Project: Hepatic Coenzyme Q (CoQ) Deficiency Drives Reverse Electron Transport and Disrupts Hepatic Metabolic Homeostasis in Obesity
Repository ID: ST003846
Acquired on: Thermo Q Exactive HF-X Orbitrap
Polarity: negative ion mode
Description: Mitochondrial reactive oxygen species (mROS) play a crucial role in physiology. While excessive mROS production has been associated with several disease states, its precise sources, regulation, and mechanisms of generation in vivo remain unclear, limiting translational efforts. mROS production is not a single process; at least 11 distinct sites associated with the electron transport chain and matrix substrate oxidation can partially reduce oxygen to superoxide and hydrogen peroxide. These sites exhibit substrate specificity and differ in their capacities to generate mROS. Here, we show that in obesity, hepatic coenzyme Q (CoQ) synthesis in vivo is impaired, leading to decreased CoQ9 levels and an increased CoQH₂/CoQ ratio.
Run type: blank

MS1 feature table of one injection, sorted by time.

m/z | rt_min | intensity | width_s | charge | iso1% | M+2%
116.963 | 19.90 | 5.1e3 | 23 | - | - | -
214.940 | 19.93 | 5.9e3 | 113 | - | - | -
126.056 | 19.93 | 5.3e3 | 122 | - | - | -
168.949 | 19.95 | 4.0e4 | 178 | - | - | -
148.907 | 19.95 | 2.7e4 | 35 | - | - | -
288.887 | 19.95 | 1.1e4 | 105 | - | - | -
280.939 | 19.95 | 1.1e4 | 105 | - | - | -
169.877 | 19.95 | 1.1e4 | 22 | - | - | -
246.898 | 19.95 | 7.9e3 | 89 | - | - | -
130.096 | 19.95 | 7.7e3 | 123 | - | - | -
176.083 | 19.95 | 6.4e3 | 201 | - | - | -
173.962 | 19.95 | 5.7e3 | 47 | - | - | -
93.010 | 19.95 | 5.3e3 | 47 | - | - | -
262.908 | 19.98 | 4.7e4 | 127 | - | - | -
394.851 | 19.98 | 8.0e3 | 106 | - | - | -
173.001 | 19.98 | 7.0e3 | 11 | - | - | -
220.179 | 19.98 | 5.2e3 | 98 | - | - | -
336.910 | 20.01 | 5.4e3 | 36 | - | - | -
422.834 | 20.06 | 6.8e3 | 69 | - | - | -
140.925 | 20.06 | 6.7e3 | 23 | - | - | -
312.899 | 20.06 | 6.6e3 | 17 | - | - | -
95.015 | 20.06 | 6.3e3 | 42 | - | - | -
286.891 | 20.06 | 5.8e3 | 58 | - | - | -
148.088 | 20.06 | 5.8e3 | 70 | - | - | -
382.908 | 20.06 | 5.6e3 | 22 | - | - | -
73.041 | 20.06 | 5.5e3 | 25 | - | - | -
172.833 | 20.06 | 5.1e3 | 28 | - | - | -
187.101 | 20.08 | 1.2e4 | 149 | - | - | -
310.919 | 20.08 | 7.3e3 | 88 | - | - | -
180.943 | 20.11 | 7.8e3 | 14 | - | - | -
94.998 | 20.14 | 1.4e4 | 24 | - | - | -
362.867 | 20.14 | 7.3e3 | 99 | - | - | -
141.109 | 20.14 | 6.4e3 | 56 | - | - | -
105.046 | 20.14 | 4.9e3 | 92 | - | - | -
238.889 | 20.16 | 5.1e3 | 107 | - | - | -
126.905 | 20.22 | 3.5e4 | 58 | - | - | -
232.941 | 20.22 | 3.0e4 | 97 | - | - | -
298.913 | 20.22 | 1.7e4 | 98 | - | - | -
94.964 | 20.22 | 1.5e4 | 20 | - | - | -
140.987 | 20.22 | 1.4e4 | 12 | - | - | -
172.917 | 20.22 | 9.0e3 | 31 | - | - | -
78.919 | 20.22 | 9.0e3 | 112 | - | - | -
144.111 | 20.22 | 5.8e3 | 119 | - | - | -
290.878 | 20.22 | 4.9e3 | 46 | - | - | -
135.045 | 20.22 | 4.9e3 | 45 | - | - | -
180.943 | 20.24 | 1.0e4 | 16 | - | - | -
236.130 | 20.24 | 5.3e3 | 13 | - | - | -
328.880 | 20.27 | 2.5e4 | 118 | - | - | -
80.917 | 20.27 | 1.1e4 | 97 | - | - | -
152.939 | 20.27 | 9.5e3 | 109 | - | - | -
190.919 | 20.27 | 8.8e3 | 77 | - | - | -
118.952 | 20.27 | 7.7e3 | 33 | - | - | -
322.875 | 20.27 | 6.5e3 | 72 | - | - | -
73.041 | 20.27 | 5.0e3 | 110 | - | - | -
256.903 | 20.30 | 2.0e4 | 118 | - | - | -
272.922 | 20.30 | 7.8e3 | 149 | - | - | -
322.950 | 20.30 | 6.7e3 | 188 | - | - | -
338.906 | 20.30 | 6.5e3 | 86 | - | - | -
173.004 | 20.30 | 6.2e3 | 64 | - | - | -
528.798 | 20.30 | 6.1e3 | 106 | - | - | -
222.937 | 20.30 | 5.3e3 | 100 | - | - | -
428.839 | 20.32 | 6.2e3 | 71 | - | - | -
380.917 | 20.45 | 4.9e3 | 41 | - | - | -
169.877 | 20.50 | 7.8e3 | 16 | - | - | -
140.986 | 20.53 | 1.4e4 | 46 | - | - | -
388.834 | 20.53 | 5.0e3 | 62 | - | - | -
141.078 | 20.56 | 5.4e3 | 69 | - | - | -
354.871 | 20.58 | 5.5e3 | 56 | - | - | -
114.936 | 20.61 | 3.5e4 | 64 | - | - | -
148.907 | 20.61 | 2.4e4 | 18 | - | - | -
164.940 | 20.61 | 7.3e3 | 115 | - | - | -
264.926 | 20.64 | 5.7e4 | 117 | 1 | 7 | -
141.048 | 20.64 | 1.0e4 | 31 | - | - | -
256.978 | 20.64 | 6.8e3 | 121 | - | - | -
94.998 | 20.64 | 6.2e3 | 16 | - | - | -
298.901 | 20.66 | 1.4e4 | 65 | - | - | -
140.987 | 20.66 | 1.0e4 | 8 | - | - | -
404.878 | 20.66 | 6.6e3 | 106 | - | - | -
320.892 | 20.66 | 5.3e3 | 72 | - | - | -
126.905 | 20.69 | 2.8e4 | 6 | - | - | -
280.900 | 20.69 | 5.5e3 | 48 | - | - | -
304.918 | 20.74 | 5.7e4 | 102 | - | - | -
370.890 | 20.74 | 2.1e4 | 104 | - | - | -
180.943 | 20.74 | 8.7e3 | 39 | - | - | -
172.975 | 20.74 | 8.6e3 | 117 | - | - | -
187.101 | 20.76 | 9.0e3 | 14 | - | - | -
169.877 | 20.76 | 6.4e3 | 9 | - | - | -
238.947 | 20.79 | 1.8e4 | 112 | - | - | -
256.891 | 20.79 | 1.2e4 | 95 | - | - | -
322.863 | 20.79 | 9.2e3 | 86 | - | - | -
446.876 | 20.79 | 6.1e3 | 80 | - | - | -
420.842 | 20.79 | 5.3e3 | 73 | - | - | -
148.907 | 20.82 | 2.1e4 | 19 | - | - | -
232.929 | 20.82 | 9.6e3 | 71 | - | - | -
178.986 | 20.82 | 9.6e3 | 52 | - | - | -
410.883 | 20.82 | 8.4e3 | 80 | - | - | -
404.866 | 20.82 | 6.6e3 | 100 | - | - | -
296.883 | 20.82 | 6.4e3 | 46 | - | - | -
452.893 | 20.82 | 5.8e3 | 62 | - | - | -
338.894 | 20.90 | 8.5e3 | 67 | - | - | -
